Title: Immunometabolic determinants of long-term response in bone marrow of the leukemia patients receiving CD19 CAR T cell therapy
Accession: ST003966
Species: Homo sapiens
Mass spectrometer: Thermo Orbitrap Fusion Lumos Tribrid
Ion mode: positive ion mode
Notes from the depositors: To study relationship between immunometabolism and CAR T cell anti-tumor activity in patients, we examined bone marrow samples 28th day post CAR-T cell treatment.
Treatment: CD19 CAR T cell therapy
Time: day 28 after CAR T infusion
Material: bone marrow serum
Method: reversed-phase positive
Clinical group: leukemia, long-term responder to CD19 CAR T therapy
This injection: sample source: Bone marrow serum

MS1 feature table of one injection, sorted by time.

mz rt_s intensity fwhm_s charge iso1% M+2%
115.964 621 3.9e6 10 - - -
570.355 621 2.1e6 5 1 26 -
484.366 621 1.8e6 5 2 42 -
184.073 621 1.8e6 12 - - -
355.246 621 1.6e6 3 - - -
679.478 621 1.0e6 4 3 121 -
408.248 621 9.4e5 30 - - -
694.488 621 8.6e5 6 - - -
548.900 621 8.3e5 7 - - -
767.535 621 7.0e5 4 - - -
209.013 621 7.0e5 69 - - -
227.201 621 3.3e6 3 - - -
557.413 621 3.1e6 8 2 64 -
269.117 621 1.2e6 4 - - -
350.290 621 1.2e6 2 - - -
950.698 621 1.2e6 7 1 84 -
268.618 621 1.1e6 2 - - -
705.582 621 1.1e6 58 - - -
616.439 621 1.1e6 10 3 137 -
716.523 621 9.3e5 22 - - -
743.519 621 9.2e5 3 - - -
378.321 621 8.0e5 2 - - -
821.082 621 7.8e5 4 - - -
494.713 621 7.3e5 12 - - -
283.263 621 7.0e5 4 - - -
255.084 622 2.6e6 3 - - -
725.521 622 2.2e6 7 2 86 -
766.574 622 1.4e6 41 - - -
722.503 622 1.2e6 7 - - -
401.764 622 1.1e6 4 - - -
678.476 622 9.5e5 8 - - -
553.066 622 7.3e5 10 3 100 -
761.586 622 4.2e6 86 - - -
730.538 622 3.2e6 51 - - -
634.451 622 1.2e6 7 - - -
799.532 622 1.0e6 7 - - -
631.114 622 9.5e5 8 - - -
646.202 622 7.9e5 4 - - -
670.431 622 7.5e5 10 - - -
796.585 622 6.8e5 7 - - -
